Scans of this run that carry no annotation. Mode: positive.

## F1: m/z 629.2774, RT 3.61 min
**Large [above 20% of base peak]** 626.350 / 626.854 / 627.358 / 629.278

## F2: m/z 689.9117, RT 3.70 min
**Large [above 20% of base peak]** 89.059 / 133.084 / 177.114 / 678.921 / 679.419 / 687.435 / 687.936 / 689.913
**Medium [5-20%]** 102.065 / 134.090 / 188.099 / 221.138 / 254.138 / 679.923 / 681.398 / 681.903 / 682.411 / 687.862

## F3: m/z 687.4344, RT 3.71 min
**Large [above 20% of base peak]** 89.060 / 133.084 / 177.109 / 678.913 / 681.396 / 687.432
**Medium [5-20%]** 144.077 / 155.099 / 188.103 / 221.137 / 243.152 / 251.077 / 254.140 / 679.425 / 679.917 / 681.896 / 682.403 / 684.366

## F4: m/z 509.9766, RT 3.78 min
**Large [above 20% of base peak]** 89.059 / 133.085 / 155.097 / 166.090 / 177.111 / 221.137 / 232.128
**Medium [5-20%]** 124.080 / 134.086 / 144.075 / 146.093 / 168.106 / 188.103 / 199.126 / 210.108 / 215.130 / 254.145 / 295.684

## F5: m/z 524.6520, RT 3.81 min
**Large [above 20% of base peak]** 89.059 / 133.085 / 146.091 / 155.100 / 177.112 / 221.138
**Medium [5-20%]** 87.042 / 102.067 / 124.081 / 144.078 / 166.092 / 178.114 / 188.105 / 199.124 / 232.131 / 254.141 / 265.167 / 298.165

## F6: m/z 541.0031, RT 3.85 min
**Large [above 20% of base peak]** 89.059 / 124.081 / 133.085 / 155.100 / 177.111 / 199.124 / 210.114 / 221.137
**Medium [5-20%]** 80.053 / 87.045 / 102.066 / 146.095 / 164.104 / 166.089 / 175.096 / 232.126 / 243.148 / 265.163

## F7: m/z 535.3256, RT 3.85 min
**Large [above 20% of base peak]** 89.059 / 133.085 / 146.092 / 155.098 / 177.111 / 199.123 / 221.139
**Medium [5-20%]** 80.054 / 87.045 / 102.068 / 117.089 / 164.102 / 243.152 / 254.143 / 320.187 / 533.270 / 533.311 / 535.330

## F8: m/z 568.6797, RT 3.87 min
**Large [above 20% of base peak]** 89.059 / 124.082 / 133.086 / 177.110 / 199.124 / 221.136 / 243.152 / 254.142 / 276.152
**Medium [5-20%]** 155.094 / 166.089 / 210.118 / 233.795 / 274.171 / 298.165 / 563.010 / 565.367 / 568.686

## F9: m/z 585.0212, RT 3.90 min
**Large [above 20% of base peak]** 89.060 / 124.080 / 133.085 / 155.097 / 166.090 / 177.113 / 221.140
**Medium [5-20%]** 80.055 / 111.071 / 115.073 / 144.078 / 188.103 / 243.154 / 265.157 / 296.196 / 397.262 / 459.276 / 582.361

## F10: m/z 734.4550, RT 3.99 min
**Large [above 20% of base peak]** 215.127 / 734.458
**Medium [5-20%]** 133.084 / 197.119 / 216.130 / 217.152 / 221.142 / 248.043 / 259.154 / 260.153 / 265.162 / 303.183 / 342.215 / 535.315 / 608.129 / 714.437 / 717.434 / 732.380

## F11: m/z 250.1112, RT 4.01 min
**Large [above 20% of base peak]** 182.050 / 250.111
**Medium [5-20%]** 134.046 / 165.019 / 183.050
**Small [below 5%]** 121.042 / 133.066 / 194.047 / 198.953 / 221.939

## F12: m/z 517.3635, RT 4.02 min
**Large [above 20% of base peak]** 517.364
**Medium [5-20%]** 129.103 / 133.085 / 177.110 / 199.150
**Small [below 5%]** 89.059 / 102.068 / 124.078 / 147.113 / 155.101 / 161.064 / 168.109 / 185.127 / 197.133 / 199.128 / 221.138 / 325.244 / 514.344

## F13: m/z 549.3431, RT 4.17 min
**Large [above 20% of base peak]** 299.177 / 300.182 / 301.183 / 425.266 / 547.383 / 549.341
**Medium [5-20%]** 80.055 / 87.046 / 133.085 / 161.137 / 242.153 / 254.109 / 293.164 / 299.362 / 529.275 / 531.308 / 546.372 / 547.265

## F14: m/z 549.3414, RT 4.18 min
**Large [above 20% of base peak]** 89.059 / 299.174 / 300.180 / 547.378 / 549.346
**Medium [5-20%]** 133.084 / 174.069 / 226.141 / 227.157 / 241.167 / 269.120 / 271.145 / 295.222 / 301.183 / 424.263 / 425.263 / 546.273 / 546.362

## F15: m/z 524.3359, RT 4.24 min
**Large [above 20% of base peak]** 524.338
**Medium [5-20%]** 522.328
**Small [below 5%]** 89.060 / 90.062 / 99.988 / 102.068 / 103.040 / 124.081 / 146.096 / 170.040 / 177.111 / 190.124 / 301.669 / 401.183 / 460.327 / 478.329 / 507.336 / 508.319

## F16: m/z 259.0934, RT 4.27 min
**Large [above 20% of base peak]** 259.093
**Medium [5-20%]** 79.054 / 101.053 / 112.122 / 116.067 / 137.055 / 147.014 / 192.058 / 214.220 / 225.088 / 237.134 / 257.187

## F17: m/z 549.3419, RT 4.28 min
**Large [above 20% of base peak]** 299.175 / 300.181 / 301.187 / 549.342
**Medium [5-20%]** 89.063 / 133.088 / 146.093 / 241.167 / 323.181 / 332.188 / 424.268 / 425.264 / 547.321 / 547.365
**Small [below 5%]** 190.102 / 226.147 / 413.231 / 425.332

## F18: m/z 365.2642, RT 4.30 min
**Large [above 20% of base peak]** 365.268
**Medium [5-20%]** 107.084 / 166.086 / 171.009 / 189.021 / 202.105 / 224.121 / 235.129 / 256.120 / 285.140 / 296.161 / 299.136 / 313.100 / 331.754 / 347.167 / 353.435 / 363.221 / 363.271

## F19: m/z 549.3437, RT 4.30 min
**Large [above 20% of base peak]** 299.175 / 300.182 / 301.187 / 549.344
**Medium [5-20%]** 89.058 / 124.079 / 133.082 / 177.078 / 177.112 / 225.142 / 241.165 / 271.141 / 424.256 / 425.270 / 426.268 / 490.269 / 547.305 / 547.369

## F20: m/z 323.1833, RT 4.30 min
**Large [above 20% of base peak]** 323.180
**Medium [5-20%]** 83.048 / 95.084 / 109.101 / 137.136 / 145.091 / 161.060 / 166.087 / 194.020 / 211.043 / 215.016 / 227.101 / 287.159 / 301.155 / 307.231 / 321.122 / 321.159 / 321.249

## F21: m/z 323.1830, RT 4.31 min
**Large [above 20% of base peak]** 323.182
**Medium [5-20%]** 81.069 / 83.085 / 84.082 / 86.093 / 109.101 / 116.014 / 129.102 / 139.084 / 143.086 / 170.029 / 174.098 / 180.069 / 184.098 / 196.116 / 252.145 / 306.691 / 321.161

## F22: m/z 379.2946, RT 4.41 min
**Large [above 20% of base peak]** 361.284 / 379.298
**Medium [5-20%]** 107.090 / 109.099 / 115.088 / 121.100 / 133.099 / 135.079 / 157.064 / 175.111 / 198.784 / 203.108 / 217.089 / 257.213 / 344.268 / 362.288 / 377.239 / 377.273

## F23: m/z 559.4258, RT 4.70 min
**Large [above 20% of base peak]** 87.039 / 117.089 / 175.131 / 233.175 / 319.183 / 541.393 / 559.421
**Medium [5-20%]** 80.055 / 118.094 / 127.111 / 132.070 / 219.179 / 291.217 / 291.242 / 309.228 / 436.207 / 484.153 / 542.400

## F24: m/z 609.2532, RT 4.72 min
**Large [above 20% of base peak]** 549.241 / 550.228 / 607.398 / 609.252
**Medium [5-20%]** 89.062 / 134.082 / 147.118 / 161.128 / 163.112 / 212.040 / 243.153 / 352.224 / 388.684 / 429.180 / 489.213 / 516.780 / 606.360 / 607.339

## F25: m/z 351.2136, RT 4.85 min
**Large [above 20% of base peak]** 351.212
**Medium [5-20%]** 79.070 / 93.075 / 119.087 / 129.104 / 145.117 / 147.117 / 165.131 / 195.025 / 216.058 / 227.202 / 287.121 / 305.120 / 312.071 / 349.269
**Small [below 5%]** 86.095 / 95.086 / 291.176

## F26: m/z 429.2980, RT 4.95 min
**Large [above 20% of base peak]** 81.073 / 95.088 / 133.064 / 169.101 / 189.128 / 209.113 / 247.165 / 249.165 / 253.164 / 254.163 / 271.203 / 286.192 / 319.256 / 393.282 / 395.290 / 411.311 / 413.307 / 427.230

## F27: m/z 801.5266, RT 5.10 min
**Large [above 20% of base peak]** 411.250 / 412.253
**Medium [5-20%]** 413.263 / 799.512

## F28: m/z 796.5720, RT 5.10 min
**Large [above 20% of base peak]** 371.257 / 406.294 / 411.250 / 412.253
**Medium [5-20%]** 325.252 / 353.247 / 372.260 / 389.268 / 390.271 / 407.297
**Small [below 5%]** 413.265

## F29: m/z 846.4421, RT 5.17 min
**Large [above 20% of base peak]** 119.084 / 135.078 / 281.139 / 415.211 / 416.215 / 432.239 / 437.192
**Medium [5-20%]** 120.090 / 129.055 / 133.063 / 147.061 / 305.190 / 415.141 / 433.238
**Small [below 5%]** 371.266 / 425.229 / 842.338 / 844.381

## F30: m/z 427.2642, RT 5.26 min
**Large [above 20% of base peak]** 285.240 / 286.246
**Medium [5-20%]** 254.248 / 365.205 / 408.249 / 427.261

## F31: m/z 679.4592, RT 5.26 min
**Large [above 20% of base peak]** 679.462
**Small [below 5%]** 133.084 / 191.169 / 198.895 / 199.153 / 255.166 / 259.165 / 271.106 / 293.156 / 359.292 / 450.810 / 559.278 / 577.625 / 637.351 / 672.716 / 676.519 / 676.929 / 677.431

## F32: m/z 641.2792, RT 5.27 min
**Large [above 20% of base peak]** 581.262 / 639.297 / 641.282
**Medium [5-20%]** 171.119 / 199.148 / 239.175 / 260.166 / 519.257 / 521.237 / 579.280 / 582.254
**Small [below 5%]** 161.096 / 213.833 / 229.053 / 261.174 / 313.276 / 556.459 / 580.287

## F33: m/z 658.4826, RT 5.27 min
**Large [above 20% of base peak]** 117.090 / 175.130 / 233.171
**Medium [5-20%]** 115.074 / 118.093 / 230.246 / 234.172 / 254.243 / 273.212 / 291.213 / 292.227 / 349.261 / 407.298 / 483.358 / 655.272 / 655.317 / 656.329 / 658.489

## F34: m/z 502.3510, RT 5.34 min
**Large [above 20% of base peak]** 307.236 / 502.356
**Medium [5-20%]** 86.094 / 132.097 / 147.117 / 171.112 / 197.131 / 199.145 / 211.144 / 221.152 / 226.081 / 229.158 / 247.165 / 325.246 / 335.236 / 371.257 / 427.235 / 427.262

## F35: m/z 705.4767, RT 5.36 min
**Large [above 20% of base peak]** 357.278 / 358.280
**Medium [5-20%]** 149.059 / 339.266 / 355.263 / 373.271 / 374.277 / 375.287
**Small [below 5%]** 215.179 / 221.153 / 247.168 / 316.282 / 337.250 / 356.268

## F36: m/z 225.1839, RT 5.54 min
**Large [above 20% of base peak]** 81.070 / 83.085 / 95.085 / 97.099 / 109.101 / 123.115 / 179.183 / 189.164 / 207.172 / 225.181
**Medium [5-20%]** 81.050 / 84.083 / 122.059 / 149.133 / 184.103 / 190.170 / 197.190 / 208.181

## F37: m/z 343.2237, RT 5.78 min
**Large [above 20% of base peak]** 343.222
**Medium [5-20%]** 76.039 / 135.083 / 164.155 / 189.163 / 192.002 / 199.070 / 207.151 / 209.196 / 213.055 / 266.268 / 280.262 / 298.281 / 307.269 / 326.260 / 327.196 / 341.208 / 341.258

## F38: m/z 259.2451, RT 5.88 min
**Large [above 20% of base peak]** 230.247 / 240.231 / 259.245
**Medium [5-20%]** 212.237 / 231.247 / 241.236

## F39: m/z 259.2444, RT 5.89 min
**Large [above 20% of base peak]** 230.247 / 240.232 / 259.245
**Medium [5-20%]** 212.236 / 231.250 / 241.238

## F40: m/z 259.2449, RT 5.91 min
**Large [above 20% of base peak]** 230.247 / 240.231 / 259.246
**Medium [5-20%]** 212.238 / 231.251 / 241.235

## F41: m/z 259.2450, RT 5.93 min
**Large [above 20% of base peak]** 230.247 / 240.231 / 259.244
**Medium [5-20%]** 212.237 / 231.250 / 241.236

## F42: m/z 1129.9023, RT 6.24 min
**Large [above 20% of base peak]** 359.294 / 360.297 / 753.603
**Medium [5-20%]** 195.136 / 323.273 / 341.284 / 735.590 / 754.606 / 755.612
**Small [below 5%]** 263.201 / 361.300 / 736.596

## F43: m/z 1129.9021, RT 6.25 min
**Large [above 20% of base peak]** 359.294 / 360.297 / 753.604
**Medium [5-20%]** 195.136 / 341.283 / 735.593 / 754.609 / 1125.706
**Small [below 5%]** 177.165 / 323.273 / 736.600

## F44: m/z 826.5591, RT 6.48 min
**Large [above 20% of base peak]** 826.559
**Medium [5-20%]** 823.413 / 824.414
**Small [below 5%]** 89.059 / 133.085 / 523.294 / 583.331 / 703.377 / 763.401 / 822.608 / 823.545 / 823.607 / 824.562

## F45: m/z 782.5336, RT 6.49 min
**Large [above 20% of base peak]** 782.533
**Small [below 5%]** 89.060 / 778.583 / 779.573 / 780.547

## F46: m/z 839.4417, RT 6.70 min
**Large [above 20% of base peak]** 837.455 / 839.443
**Medium [5-20%]** 479.318 / 539.330 / 540.339 / 599.356 / 659.371 / 719.400 / 720.393 / 779.425 / 780.430 / 835.449 / 836.468
**Small [below 5%]** 173.139 / 597.393 / 600.363 / 657.399 / 777.431

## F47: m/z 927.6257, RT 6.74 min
**Large [above 20% of base peak]** 925.478 / 927.624
**Medium [5-20%]** 923.670 / 924.673
**Small [below 5%]** 89.058 / 133.084 / 177.111 / 505.329 / 565.351 / 625.369 / 685.390 / 745.421 / 805.430 / 865.453 / 923.483 / 924.513 / 925.670 / 925.695

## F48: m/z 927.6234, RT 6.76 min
**Large [above 20% of base peak]** 925.479 / 927.626
**Medium [5-20%]** 923.675 / 924.673
**Small [below 5%]** 89.060 / 133.085 / 177.109 / 565.348 / 625.374 / 685.395 / 745.416 / 803.448 / 805.427 / 806.440 / 865.457 / 866.459 / 923.492 / 924.500

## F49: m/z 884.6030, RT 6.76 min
**Large [above 20% of base peak]** 884.601
**Medium [5-20%]** 880.655
**Small [below 5%]** 133.085 / 881.647 / 882.664

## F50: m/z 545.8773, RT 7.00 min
**Large [above 20% of base peak]** 89.059 / 117.090 / 133.085 / 177.111 / 188.103 / 210.114 / 221.139 / 232.130 / 439.257 / 534.888 / 537.365 / 538.367 / 545.876
**Medium [5-20%]** 166.092 / 186.119 / 254.142 / 439.758 / 537.867

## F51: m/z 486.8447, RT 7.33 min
**Large [above 20% of base peak]** 85.103 / 89.059 / 133.085 / 155.097 / 166.090 / 177.112 / 188.104 / 221.140 / 232.131 / 276.158 / 373.716 / 478.326 / 478.835
**Medium [5-20%]** 210.114 / 373.213 / 481.259 / 484.389 / 486.844

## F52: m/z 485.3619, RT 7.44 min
**Large [above 20% of base peak]** 102.067 / 336.328 / 482.398 / 485.355
**Medium [5-20%]** 89.061 / 109.102 / 124.074 / 133.087 / 169.120 / 180.104 / 232.128 / 309.276 / 313.268 / 427.350 / 448.290 / 482.334 / 483.331 / 483.401

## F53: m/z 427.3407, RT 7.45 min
**Large [above 20% of base peak]** 165.089 / 427.345
**Medium [5-20%]** 85.025 / 131.087 / 137.101 / 161.133 / 166.092 / 174.067 / 177.166 / 191.104 / 199.122 / 199.143 / 204.117 / 205.117 / 289.247 / 303.215 / 409.344 / 425.362

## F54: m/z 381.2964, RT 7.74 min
**Large [above 20% of base peak]** 381.298
**Small [below 5%]** 81.074 / 98.983 / 105.072 / 109.099 / 111.114 / 120.080 / 121.098 / 123.113 / 159.118 / 167.076 / 195.125 / 196.114 / 204.143 / 227.092 / 334.243 / 364.308 / 379.293

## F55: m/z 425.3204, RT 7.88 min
**Large [above 20% of base peak]** 425.325
**Medium [5-20%]** 409.345 / 410.353 / 423.329 / 423.366
**Small [below 5%]** 123.118 / 135.833 / 173.138 / 190.094 / 211.164 / 212.155 / 258.237 / 281.048 / 281.224 / 310.263 / 326.130 / 392.333 / 408.379

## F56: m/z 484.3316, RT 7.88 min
**Large [above 20% of base peak]** 311.293 / 312.297 / 482.399
**Medium [5-20%]** 81.069 / 111.115 / 177.117 / 188.098 / 206.120 / 208.150 / 239.153 / 241.192 / 272.191 / 361.354 / 371.240 / 464.403 / 481.278 / 481.341 / 482.359

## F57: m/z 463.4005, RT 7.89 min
**Large [above 20% of base peak]** 89.060 / 133.084 / 239.150 / 297.279 / 311.292 / 463.401
**Medium [5-20%]** 81.068 / 111.114 / 151.093 / 177.114 / 193.159 / 207.135 / 208.066 / 240.151 / 312.299 / 313.309 / 318.189 / 357.334

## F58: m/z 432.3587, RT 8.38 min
**Large [above 20% of base peak]** 98.983 / 164.082 / 189.090 / 191.106 / 192.109 / 432.358
**Medium [5-20%]** 131.084 / 145.101 / 151.077 / 152.079 / 165.056 / 165.085 / 173.097 / 175.075 / 176.082 / 203.107 / 414.348 / 430.379

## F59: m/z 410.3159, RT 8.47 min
**Large [above 20% of base peak]** 151.076 / 152.081 / 410.321
**Medium [5-20%]** 98.981 / 107.084 / 119.084 / 121.102 / 123.085 / 147.114 / 159.020 / 159.118 / 176.079 / 177.085 / 179.180 / 187.147 / 191.177 / 203.109 / 206.128

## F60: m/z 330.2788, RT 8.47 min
**Large [above 20% of base peak]** 330.279
**Medium [5-20%]** 83.084 / 85.099 / 97.101 / 175.112 / 184.195 / 254.865 / 309.905 / 312.338
**Small [below 5%]** 143.084 / 159.113 / 162.104 / 166.167 / 187.146 / 232.165 / 265.260 / 286.315 / 299.218

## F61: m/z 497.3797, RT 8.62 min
**Large [above 20% of base peak]** 497.381
**Medium [5-20%]** 160.074 / 494.565
**Small [below 5%]** 83.087 / 95.083 / 98.984 / 120.093 / 123.116 / 137.130 / 151.145 / 163.146 / 179.175 / 296.295 / 299.270 / 393.344 / 455.248 / 494.405 / 495.566

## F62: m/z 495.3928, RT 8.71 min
**Large [above 20% of base peak]** 98.984 / 267.173 / 435.357
**Medium [5-20%]** 116.993 / 436.364 / 457.342

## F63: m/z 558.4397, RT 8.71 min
**Large [above 20% of base peak]** 124.086 / 555.423 / 556.423
**Medium [5-20%]** 123.094 / 125.085 / 126.065
**Small [below 5%]** 98.984

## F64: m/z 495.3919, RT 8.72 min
**Large [above 20% of base peak]** 98.984 / 267.170 / 435.362
**Small [below 5%]** 116.996 / 457.340

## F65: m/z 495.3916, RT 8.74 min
**Large [above 20% of base peak]** 98.983
**Medium [5-20%]** 116.994 / 267.171 / 435.362 / 436.365 / 457.336

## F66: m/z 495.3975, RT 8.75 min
**Large [above 20% of base peak]** 98.983 / 267.172 / 435.358
**Medium [5-20%]** 116.994 / 436.362 / 457.340

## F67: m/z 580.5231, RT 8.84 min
**Large [above 20% of base peak]** 252.269 / 264.267 / 265.271 / 562.516 / 563.520
**Medium [5-20%]** 98.981 / 111.114 / 117.090 / 135.114 / 253.259 / 282.281 / 532.520 / 544.498 / 559.472 / 560.481 / 561.477 / 564.532 / 578.518

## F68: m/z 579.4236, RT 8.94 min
**Large [above 20% of base peak]** 579.422
**Medium [5-20%]** 98.982 / 117.090 / 175.132 / 215.148 / 264.267 / 279.236 / 559.474 / 562.510 / 563.525 / 577.487
**Small [below 5%]** 149.133 / 306.279 / 310.319 / 418.379 / 544.483 / 561.491 / 576.418

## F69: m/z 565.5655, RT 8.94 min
**Large [above 20% of base peak]** 282.280 / 309.327 / 310.310 / 311.314 / 565.572
**Medium [5-20%]** 108.086 / 117.091 / 133.083 / 175.131 / 177.113 / 281.296 / 283.280 / 284.282 / 299.308 / 327.332 / 328.338 / 563.393 / 563.516

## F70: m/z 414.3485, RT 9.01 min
**Large [above 20% of base peak]** 151.074 / 414.346
**Medium [5-20%]** 150.067 / 165.088 / 191.105 / 395.368 / 412.281
**Small [below 5%]** 95.086 / 107.083 / 122.073 / 147.113 / 149.095 / 152.077 / 177.091 / 177.161 / 205.120 / 287.290 / 412.795

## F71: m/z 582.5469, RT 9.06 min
**Large [above 20% of base peak]** 98.983 / 117.090 / 266.280 / 284.296 / 564.531 / 565.536 / 580.529 / 582.549
**Medium [5-20%]** 181.190 / 227.810 / 233.181 / 254.280 / 267.287 / 280.234 / 285.291 / 435.361 / 546.532 / 561.491

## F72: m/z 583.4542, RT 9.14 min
**Large [above 20% of base peak]** 583.454
**Medium [5-20%]** 580.532
**Small [below 5%]** 93.069 / 102.066 / 117.090 / 150.099 / 152.084 / 194.921 / 210.146 / 264.275 / 281.243 / 284.283 / 300.289 / 544.520 / 562.511 / 562.535 / 581.460 / 581.536

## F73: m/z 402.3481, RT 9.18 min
**Large [above 20% of base peak]** 402.349
**Medium [5-20%]** 136.052 / 137.059 / 138.066 / 177.090
**Small [below 5%]** 83.088 / 121.064 / 150.065 / 151.071 / 161.092 / 163.072 / 178.091 / 191.103 / 400.311

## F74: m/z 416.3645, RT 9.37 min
**Large [above 20% of base peak]** 151.074 / 416.364
**Medium [5-20%]** 123.079 / 150.066 / 152.077 / 173.095 / 191.106 / 414.374
**Small [below 5%]** 137.060 / 145.100 / 177.093 / 192.110 / 205.124

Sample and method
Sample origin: Homo sapiens
Instrument: maXis impact HD
Method: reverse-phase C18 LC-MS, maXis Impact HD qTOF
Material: stool (fecal swab)
Extract: 90% ethanol-water
Data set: American Gut Phase 1 - Metabolomics
Accession: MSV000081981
